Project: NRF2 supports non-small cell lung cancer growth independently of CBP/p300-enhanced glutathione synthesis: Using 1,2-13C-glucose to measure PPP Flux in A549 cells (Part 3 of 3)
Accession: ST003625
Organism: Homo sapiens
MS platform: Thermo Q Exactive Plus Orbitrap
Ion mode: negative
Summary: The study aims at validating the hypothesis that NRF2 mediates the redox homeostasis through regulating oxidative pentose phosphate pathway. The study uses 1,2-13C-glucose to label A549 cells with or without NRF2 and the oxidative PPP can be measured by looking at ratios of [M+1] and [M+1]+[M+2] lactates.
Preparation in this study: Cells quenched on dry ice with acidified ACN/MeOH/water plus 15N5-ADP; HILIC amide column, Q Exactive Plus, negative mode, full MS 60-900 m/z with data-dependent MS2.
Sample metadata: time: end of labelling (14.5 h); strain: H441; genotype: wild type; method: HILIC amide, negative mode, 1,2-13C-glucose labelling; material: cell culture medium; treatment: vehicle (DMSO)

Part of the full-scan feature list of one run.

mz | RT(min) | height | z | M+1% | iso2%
118.926 | 4.18 | 6.5e5 | - | - | -
237.030 | 4.18 | 5.1e5 | 3 | 48 | -
314.930 | 4.18 | 4.1e5 | - | - | -
169.876 | 4.18 | 3.6e5 | - | - | -
409.591 | 4.18 | 1.9e5 | - | - | -
116.886 | 4.18 | 1.7e5 | - | - | -
132.029 | 4.18 | 1.5e5 | - | - | -
248.846 | 4.18 | 1.5e5 | - | - | -
126.904 | 4.18 | 1.1e5 | - | - | -
250.981 | 4.19 | 2.0e5 | - | - | -
401.078 | 4.19 | 1.4e5 | - | - | -
368.871 | 4.19 | 9.8e4 | - | - | -
116.933 | 4.19 | 3.9e5 | - | - | -
327.057 | 4.19 | 2.1e5 | - | - | -
155.946 | 4.19 | 1.4e5 | - | - | -
312.059 | 4.19 | 9.3e4 | - | - | -
125.899 | 4.20 | 2.6e5 | - | - | -
367.541 | 4.20 | 1.5e5 | - | - | -
130.991 | 4.20 | 1.5e5 | - | - | -
463.012 | 4.20 | 1.2e5 | - | - | -
137.985 | 4.20 | 1.0e5 | - | - | -
363.578 | 4.20 | 9.3e4 | - | - | -
215.032 | 4.21 | 4.1e5 | - | - | -
242.051 | 4.21 | 2.1e5 | - | - | -
217.029 | 4.21 | 1.5e5 | - | - | -
342.051 | 4.21 | 1.1e5 | - | - | -
387.026 | 4.21 | 1.1e5 | - | - | -
144.065 | 4.21 | 8.4e4 | - | - | -
278.981 | 4.21 | 2.6e5 | - | - | -
62.003 | 4.21 | 2.1e5 | - | - | -
391.908 | 4.21 | 1.4e5 | - | - | -
94.979 | 4.22 | 1.0e6 | - | - | -
249.100 | 4.22 | 1.5e5 | - | - | -
292.891 | 4.22 | 1.5e5 | - | - | -
456.995 | 4.22 | 1.1e5 | - | - | -
222.061 | 4.22 | 1.0e5 | - | - | -
381.009 | 4.22 | 2.1e5 | - | - | -
104.034 | 4.22 | 1.8e5 | - | - | -
355.978 | 4.22 | 1.5e5 | - | - | -
113.034 | 4.22 | 9.6e4 | - | - | -
169.876 | 4.22 | 3.5e5 | - | - | -
367.040 | 4.22 | 2.1e5 | - | - | -
315.928 | 4.22 | 1.4e5 | - | - | -
137.026 | 4.22 | 9.3e4 | - | - | -
116.933 | 4.23 | 4.0e5 | - | - | -
131.045 | 4.23 | 3.6e5 | - | - | -
115.919 | 4.23 | 2.9e5 | - | - | -
132.922 | 4.23 | 7.7e5 | - | - | -
116.887 | 4.23 | 1.5e5 | - | - | -
288.909 | 4.23 | 9.5e4 | - | - | -
313.931 | 4.24 | 7.5e5 | - | - | -
159.893 | 4.24 | 4.7e5 | - | - | -
156.894 | 4.24 | 4.4e5 | - | - | -
330.032 | 4.24 | 3.5e5 | - | - | -
196.076 | 4.24 | 2.1e5 | - | - | -
247.990 | 4.24 | 1.4e5 | - | - | -
155.063 | 4.24 | 9.2e4 | - | - | -
203.055 | 4.24 | 8.9e4 | - | - | -
99.924 | 4.25 | 3.0e5 | - | - | -
161.893 | 4.25 | 2.8e5 | - | - | -
125.899 | 4.25 | 2.6e5 | - | - | -
176.842 | 4.25 | 1.3e5 | - | - | -
208.934 | 4.25 | 1.1e6 | - | - | -
163.518 | 4.25 | 9.2e5 | 2 | 16 | -
236.870 | 4.25 | 6.6e5 | - | - | -
350.860 | 4.25 | 5.1e5 | 1 | 26 | -
286.912 | 4.25 | 2.1e5 | - | - | -
130.956 | 4.25 | 1.3e5 | - | - | -
197.902 | 4.25 | 1.1e5 | - | - | -
94.979 | 4.26 | 1.1e6 | - | - | -
234.872 | 4.26 | 1.0e6 | - | - | -
112.954 | 4.26 | 7.4e5 | - | - | -
242.872 | 4.26 | 6.2e5 | - | - | -
210.931 | 4.26 | 4.4e5 | - | - | -
141.523 | 4.26 | 3.9e5 | - | - | -
161.913 | 4.26 | 2.3e5 | - | - | -
312.849 | 4.26 | 1.7e5 | - | - | -
135.894 | 4.26 | 1.6e5 | - | - | -
325.184 | 4.26 | 1.6e5 | - | - | -
284.919 | 4.26 | 1.3e5 | - | - | -
290.894 | 4.26 | 1.2e5 | - | - | -
133.922 | 4.26 | 1.2e5 | - | - | -
209.934 | 4.26 | 1.2e5 | - | - | -
264.907 | 4.26 | 1.1e5 | - | - | -
363.554 | 4.26 | 1.0e5 | - | - | -
241.870 | 4.26 | 9.2e4 | - | - | -
204.903 | 4.26 | 8.6e4 | - | - | -
134.893 | 4.26 | 1.3e6 | - | - | -
238.870 | 4.26 | 1.3e6 | - | - | -
237.871 | 4.26 | 1.2e6 | - | - | -
192.911 | 4.26 | 1.1e6 | - | - | -
427.971 | 4.26 | 1.0e6 | - | - | -
95.951 | 4.26 | 8.7e5 | - | - | -
121.028 | 4.26 | 8.1e5 | - | - | -
311.020 | 4.26 | 7.7e5 | 1 | 16 | -
162.892 | 4.26 | 7.1e5 | - | - | -
196.902 | 4.26 | 6.9e5 | - | - | -
240.066 | 4.26 | 6.7e5 | - | - | -
239.871 | 4.26 | 6.4e5 | - | - | -
340.796 | 4.26 | 5.9e5 | - | - | -
160.892 | 4.26 | 5.1e5 | - | - | -
136.890 | 4.26 | 4.5e5 | - | - | -
337.796 | 4.26 | 4.3e5 | - | - | -
334.797 | 4.26 | 4.1e5 | - | - | -
137.939 | 4.26 | 3.7e5 | - | - | -
216.853 | 4.26 | 3.4e5 | - | - | -
237.952 | 4.26 | 3.4e5 | - | - | -
99.924 | 4.26 | 3.3e5 | - | - | -
274.880 | 4.26 | 3.3e5 | - | - | -
339.796 | 4.26 | 3.1e5 | - | - | -
556.599 | 4.26 | 3.1e5 | 2 | 66 | -
191.486 | 4.26 | 2.6e5 | - | - | -
342.798 | 4.26 | 2.3e5 | - | - | -
406.023 | 4.26 | 2.2e5 | - | - | -
143.914 | 4.26 | 2.1e5 | - | - | -
273.891 | 4.26 | 2.1e5 | - | - | -
173.003 | 4.26 | 2.0e5 | - | - | -
382.843 | 4.26 | 2.0e5 | - | - | -
318.848 | 4.26 | 2.0e5 | - | - | -
210.900 | 4.26 | 1.9e5 | - | - | -
171.029 | 4.26 | 1.8e5 | - | - | -
380.842 | 4.26 | 1.7e5 | - | - | -
270.889 | 4.26 | 1.7e5 | - | - | -
234.958 | 4.26 | 1.6e5 | - | - | -
82.012 | 4.26 | 1.6e5 | - | - | -
315.848 | 4.26 | 1.5e5 | - | - | -
127.896 | 4.26 | 1.4e5 | - | - | -
246.936 | 4.26 | 1.4e5 | - | - | -
187.024 | 4.26 | 1.3e5 | - | - | -
321.064 | 4.26 | 1.2e5 | - | - | -
124.990 | 4.26 | 1.2e5 | - | - | -
314.848 | 4.26 | 1.1e5 | - | - | -
364.562 | 4.26 | 1.0e5 | - | - | -
342.051 | 4.26 | 9.6e4 | - | - | -
218.942 | 4.26 | 9.4e4 | - | - | -
85.998 | 4.26 | 9.3e4 | - | - | -
169.122 | 4.26 | 9.0e4 | - | - | -
177.902 | 4.26 | 8.8e4 | - | - | -
297.153 | 4.26 | 8.6e4 | - | - | -
417.073 | 4.27 | 1.1e6 | 1 | 38 | -
135.944 | 4.27 | 9.2e5 | - | - | -
213.481 | 4.27 | 7.6e5 | 2 | 30 | -
175.024 | 4.27 | 7.5e5 | - | - | -
273.883 | 4.27 | 7.3e5 | - | - | -
98.955 | 4.27 | 5.8e5 | - | - | -
254.949 | 4.27 | 4.0e5 | - | - | -
338.795 | 4.27 | 3.7e5 | - | - | -
112.936 | 4.27 | 3.1e5 | - | - | -
158.892 | 4.27 | 3.0e5 | - | - | -
216.909 | 4.27 | 1.9e5 | - | - | -
129.018 | 4.27 | 1.9e5 | - | - | -
311.169 | 4.27 | 1.8e5 | - | - | -
418.583 | 4.27 | 1.7e5 | - | - | -
228.704 | 4.27 | 1.5e5 | - | - | -
417.574 | 4.27 | 1.4e5 | - | - | -
324.914 | 4.27 | 1.4e5 | - | - | -
745.131 | 4.27 | 1.3e5 | - | - | -
127.039 | 4.27 | 1.3e5 | - | - | -
350.067 | 4.27 | 1.2e5 | - | - | -
262.818 | 4.27 | 1.2e5 | - | - | -
176.894 | 4.27 | 9.7e4 | - | - | -
245.033 | 4.27 | 9.3e4 | - | - | -
410.083 | 4.27 | 9.5e5 | 2 | 51 | -
364.070 | 4.27 | 4.5e5 | 2 | 43 | -
276.931 | 4.27 | 2.1e5 | - | - | -
334.054 | 4.27 | 2.0e5 | - | - | -
260.873 | 4.27 | 1.4e5 | - | - | -
316.847 | 4.27 | 1.4e5 | - | - | -
97.958 | 4.27 | 1.1e5 | - | - | -
410.574 | 4.27 | 1.1e5 | - | - | -
98.963 | 4.27 | 1.0e5 | - | - | -
181.013 | 4.27 | 9.7e4 | - | - | -
266.045 | 4.27 | 9.2e4 | - | - | -
142.943 | 4.27 | 8.7e4 | - | - | -
313.931 | 4.27 | 5.5e5 | - | - | -
370.730 | 4.27 | 5.2e5 | 3 | 66 | -
169.876 | 4.27 | 3.4e5 | - | - | -
61.989 | 4.27 | 1.8e5 | - | - | -
121.039 | 4.27 | 1.6e5 | - | - | -
378.058 | 4.27 | 1.2e5 | - | - | -
114.018 | 4.27 | 1.2e5 | - | - | -
409.075 | 4.27 | 1.2e5 | - | - | -
164.010 | 4.27 | 9.0e4 | - | - | -
278.000 | 4.28 | 4.1e5 | - | - | -
178.962 | 4.28 | 3.6e5 | - | - | -
61.971 | 4.28 | 1.5e5 | - | - | -
326.110 | 4.28 | 1.1e5 | - | - | -
282.384 | 4.28 | 4.3e5 | 3 | 49 | -
228.370 | 4.28 | 3.0e5 | - | - | -
200.944 | 4.28 | 2.8e5 | - | - | -
354.050 | 4.28 | 2.6e5 | 2 | 39 | -
125.899 | 4.28 | 2.1e5 | - | - | -
398.123 | 4.28 | 1.7e5 | - | - | -
364.951 | 4.28 | 9.4e4 | - | - | -
383.053 | 4.29 | 3.7e5 | - | - | -
169.876 | 4.29 | 2.9e5 | - | - | -
435.071 | 4.29 | 2.8e5 | - | - | -
421.074 | 4.29 | 2.0e5 | 2 | 60 | -
339.904 | 4.29 | 1.7e5 | - | - | -
282.948 | 4.29 | 1.5e5 | - | - | -
224.877 | 4.29 | 1.5e5 | - | - | -
278.384 | 4.29 | 9.6e4 | - | - | -
378.392 | 4.29 | 8.9e4 | - | - | -
118.941 | 4.29 | 8.6e4 | - | - | -
114.935 | 4.29 | 8.2e5 | - | - | -
232.924 | 4.29 | 7.6e5 | - | - | -
292.946 | 4.29 | 2.4e5 | - | - | -
410.049 | 4.29 | 2.1e5 | - | - | -
350.028 | 4.29 | 2.1e5 | - | - | -
204.520 | 4.29 | 1.1e5 | - | - | -
130.050 | 4.29 | 1.0e5 | - | - | -
184.937 | 4.29 | 8.6e4 | - | - | -
141.069 | 4.30 | 4.4e5 | - | - | -
101.980 | 4.30 | 2.7e5 | - | - | -
248.847 | 4.30 | 1.4e5 | - | - | -
83.024 | 4.30 | 8.8e5 | - | - | -
157.970 | 4.30 | 2.2e5 | - | - | -
195.050 | 4.30 | 2.1e5 | - | - | -
82.002 | 4.30 | 1.4e5 | - | - | -
119.946 | 4.30 | 1.1e5 | - | - | -
112.998 | 4.30 | 1.1e5 | - | - | -
125.899 | 4.31 | 1.9e5 | - | - | -
117.054 | 4.31 | 1.3e5 | - | - | -
129.975 | 4.31 | 7.2e5 | - | - | -
181.008 | 4.32 | 1.0e6 | - | - | -
130.930 | 4.32 | 3.2e5 | - | - | -
117.000 | 4.32 | 1.9e5 | - | - | -
129.004 | 4.32 | 1.7e5 | - | - | -
207.045 | 4.32 | 1.1e5 | - | - | -
253.074 | 4.32 | 8.9e4 | - | - | -
225.185 | 4.32 | 8.9e4 | - | - | -
217.011 | 4.32 | 4.0e5 | - | - | -
121.013 | 4.32 | 2.9e5 | - | - | -
191.921 | 4.32 | 1.9e5 | - | - | -
268.130 | 4.32 | 1.9e5 | - | - | -
382.012 | 4.32 | 1.8e5 | - | - | -
142.995 | 4.32 | 1.7e5 | - | - | -
574.993 | 4.32 | 1.6e5 | - | - | -
103.955 | 4.32 | 1.5e5 | - | - | -
346.259 | 4.32 | 1.5e5 | - | - | -
142.245 | 4.32 | 1.5e5 | - | - | -
249.101 | 4.32 | 1.2e5 | - | - | -
265.075 | 4.33 | 1.2e6 | - | - | -
215.014 | 4.33 | 9.9e5 | - | - | -
120.015 | 4.33 | 4.3e5 | - | - | -
197.092 | 4.33 | 3.5e5 | - | - | -
222.030 | 4.33 | 3.4e5 | - | - | -
283.028 | 4.33 | 2.7e5 | - | - | -
254.961 | 4.33 | 2.5e5 | - | - | -
197.048 | 4.33 | 1.8e5 | - | - | -
69.008 | 4.33 | 1.6e5 | - | - | -
464.016 | 4.33 | 1.5e5 | - | - | -
109.985 | 4.33 | 1.5e5 | - | - | -
278.997 | 4.33 | 9.0e4 | - | - | -
112.945 | 4.33 | 8.9e4 | - | - | -
276.992 | 4.33 | 3.9e5 | - | - | -
358.995 | 4.33 | 3.7e5 | - | - | -
142.242 | 4.33 | 2.8e5 | - | - | -
627.018 | 4.33 | 2.4e5 | - | - | -
95.979 | 4.33 | 2.4e5 | - | - | -
139.804 | 4.33 | 2.4e5 | - | - | -
390.000 | 4.33 | 2.1e5 | - | - | -
85.028 | 4.33 | 1.9e5 | - | - | -
301.051 | 4.33 | 9.7e4 | - | - | -
294.982 | 4.34 | 3.5e5 | - | - | -
701.023 | 4.34 | 3.1e5 | - | - | -
509.021 | 4.34 | 2.8e5 | - | - | -
440.997 | 4.34 | 2.6e5 | - | - | -
656.996 | 4.34 | 2.5e5 | - | - | -
61.227 | 4.34 | 2.4e5 | - | - | -
206.004 | 4.34 | 2.1e5 | - | - | -
194.988 | 4.34 | 1.8e5 | - | - | -
116.971 | 4.34 | 1.4e5 | - | - | -
76.256 | 4.34 | 1.3e5 | - | - | -
284.990 | 4.34 | 1.2e5 | - | - | -
365.031 | 4.34 | 9.0e4 | - | - | -
61.001 | 4.34 | 8.6e4 | - | - | -
715.039 | 4.34 | 7.7e5 | - | - | -
619.019 | 4.34 | 6.0e5 | - | - | -
249.025 | 4.34 | 6.0e5 | - | - | -
345.015 | 4.34 | 3.9e5 | - | - | -
427.018 | 4.34 | 2.9e5 | - | - | -
82.002 | 4.34 | 2.7e5 | - | - | -
225.994 | 4.34 | 2.7e5 | - | - | -
120.019 | 4.34 | 2.4e5 | - | - | -
127.995 | 4.34 | 2.4e5 | - | - | -
267.036 | 4.34 | 2.2e5 | - | - | -
492.990 | 4.34 | 2.0e5 | - | - | -
739.000 | 4.34 | 1.8e5 | - | - | -
320.997 | 4.34 | 1.6e5 | - | - | -
523.000 | 4.34 | 1.4e5 | - | - | -
135.019 | 4.34 | 1.3e5 | - | - | -
239.201 | 4.34 | 1.1e5 | - | - | -
267.090 | 4.35 | 1.3e6 | - | - | -
463.012 | 4.35 | 9.5e5 | - | - | -
114.935 | 4.35 | 5.7e5 | - | - | -
327.057 | 4.35 | 4.6e5 | - | - | -
180.037 | 4.35 | 2.9e5 | - | - | -
351.111 | 4.35 | 2.8e5 | - | - | -
137.026 | 4.35 | 2.6e5 | - | - | -
241.217 | 4.35 | 2.3e5 | - | - | -
242.103 | 4.35 | 2.1e5 | - | - | -
171.026 | 4.35 | 1.8e5 | - | - | -
289.049 | 4.35 | 1.6e5 | - | - | -
295.085 | 4.35 | 1.5e5 | - | - | -
139.807 | 4.35 | 1.4e5 | - | - | -
112.984 | 4.35 | 5.8e5 | - | - | -
545.015 | 4.35 | 4.4e5 | - | - | -
263.012 | 4.35 | 3.9e5 | - | - | -
143.022 | 4.35 | 3.2e5 | - | - | -
122.021 | 4.35 | 2.5e5 | - | - | -
149.944 | 4.35 | 2.3e5 | - | - | -
422.149 | 4.35 | 2.1e5 | - | - | -
105.954 | 4.35 | 1.5e5 | - | - | -
170.990 | 4.35 | 1.1e5 | - | - | -
165.022 | 4.35 | 2.8e5 | - | - | -
95.980 | 4.35 | 1.5e5 | - | - | -
147.945 | 4.36 | 4.9e5 | - | - | -
227.165 | 4.36 | 1.3e5 | - | - | -
300.009 | 4.36 | 2.7e5 | - | - | -
249.099 | 4.36 | 1.4e5 | - | - | -
148.969 | 4.37 | 1.6e5 | - | - | -
91.030 | 4.37 | 1.2e5 | - | - | -
125.899 | 4.37 | 2.9e5 | - | - | -
157.969 | 4.37 | 2.3e5 | - | - | -
218.998 | 4.37 | 1.1e5 | - | - | -
237.952 | 4.38 | 3.9e5 | - | - | -
169.876 | 4.38 | 3.2e5 | - | - | -
101.980 | 4.38 | 2.9e5 | - | - | -
350.028 | 4.38 | 1.2e5 | - | - | -
130.086 | 4.38 | 1.2e5 | - | - | -
123.055 | 4.38 | 1.2e5 | - | - | -
163.051 | 4.38 | 1.1e5 | - | - | -
135.944 | 4.38 | 6.0e5 | - | - | -
96.975 | 4.38 | 3.8e5 | - | - | -
421.074 | 4.38 | 2.3e5 | 2 | 49 | -
289.712 | 4.38 | 1.4e5 | - | - | -
410.049 | 4.38 | 1.4e5 | - | - | -
131.034 | 4.38 | 1.3e5 | - | - | -
209.040 | 4.38 | 9.8e4 | - | - | -
364.070 | 4.39 | 5.1e5 | 2 | 42 | -
354.050 | 4.39 | 1.3e5 | - | - | -
141.523 | 4.39 | 1.1e5 | - | - | -
435.071 | 4.39 | 9.9e4 | - | - | -
167.877 | 4.39 | 3.9e5 | - | - | -
424.081 | 4.39 | 3.5e5 | - | - | -
117.018 | 4.39 | 3.1e5 | - | - | -
163.518 | 4.39 | 2.1e5 | - | - | -
223.038 | 4.39 | 9.1e4 | - | - | -
419.089 | 4.39 | 3.3e5 | - | - | -
159.938 | 4.39 | 1.7e5 | - | - | -
248.962 | 4.39 | 1.7e5 | - | - | -
381.881 | 4.39 | 1.7e5 | - | - | -
60.001 | 4.39 | 1.5e5 | - | - | -
156.894 | 4.39 | 9.0e4 | - | - | -
410.083 | 4.40 | 7.8e5 | 2 | 44 | -
88.987 | 4.40 | 3.9e5 | - | - | -
248.847 | 4.40 | 1.3e5 | - | - | -
372.563 | 4.40 | 9.0e4 | - | - | -
211.170 | 4.40 | 8.5e4 | - | - | -
212.979 | 4.40 | 1.2e6 | - | - | -
343.059 | 4.40 | 5.1e5 | 1 | 14 | -
72.992 | 4.40 | 2.1e5 | - | - | -
370.730 | 4.40 | 1.9e5 | - | - | -
255.196 | 4.40 | 8.5e4 | - | - | -
417.072 | 4.41 | 4.2e5 | - | - | -
169.876 | 4.41 | 3.0e5 | - | - | -
310.036 | 4.41 | 2.2e5 | - | - | -
356.049 | 4.41 | 5.0e5 | 1 | 18 | -
424.582 | 4.41 | 2.2e5 | - | - | -
203.022 | 4.41 | 1.3e5 | - | - | -
379.054 | 4.41 | 1.1e5 | - | - | -
95.024 | 4.41 | 1.0e5 | - | - | -
143.020 | 4.42 | 2.8e5 | - | - | -
125.899 | 4.42 | 2.4e5 | - | - | -
372.062 | 4.42 | 2.3e5 | - | - | -
162.893 | 4.42 | 1.2e5 | - | - | -
112.014 | 4.42 | 1.1e5 | - | - | -
101.059 | 4.42 | 1.0e5 | - | - | -
141.071 | 4.42 | 2.4e5 | - | - | -
284.056 | 4.42 | 1.6e5 | - | - | -
248.984 | 4.42 | 1.6e5 | - | - | -
237.871 | 4.42 | 1.1e5 | - | - | -
364.057 | 4.42 | 1.1e5 | - | - | -
173.045 | 4.42 | 1.1e5 | - | - | -
281.248 | 4.42 | 9.6e4 | - | - | -
356.550 | 4.42 | 2.7e5 | 2 | 33 | -
153.006 | 4.42 | 2.4e5 | - | - | -
62.003 | 4.42 | 1.7e5 | - | - | -
165.514 | 4.42 | 1.2e5 | - | - | -
100.932 | 4.42 | 1.2e5 | - | - | -
234.872 | 4.42 | 9.4e4 | - | - | -
401.077 | 4.42 | 8.9e4 | - | - | -
326.110 | 4.42 | 8.3e4 | - | - | -
248.960 | 4.43 | 1.9e5 | - | - | -
197.060 | 4.43 | 1.8e5 | - | - | -
116.968 | 4.43 | 1.4e5 | - | - | -
249.100 | 4.43 | 1.4e5 | - | - | -
175.001 | 4.43 | 9.6e5 | - | - | -
132.922 | 4.43 | 7.3e5 | - | - | -
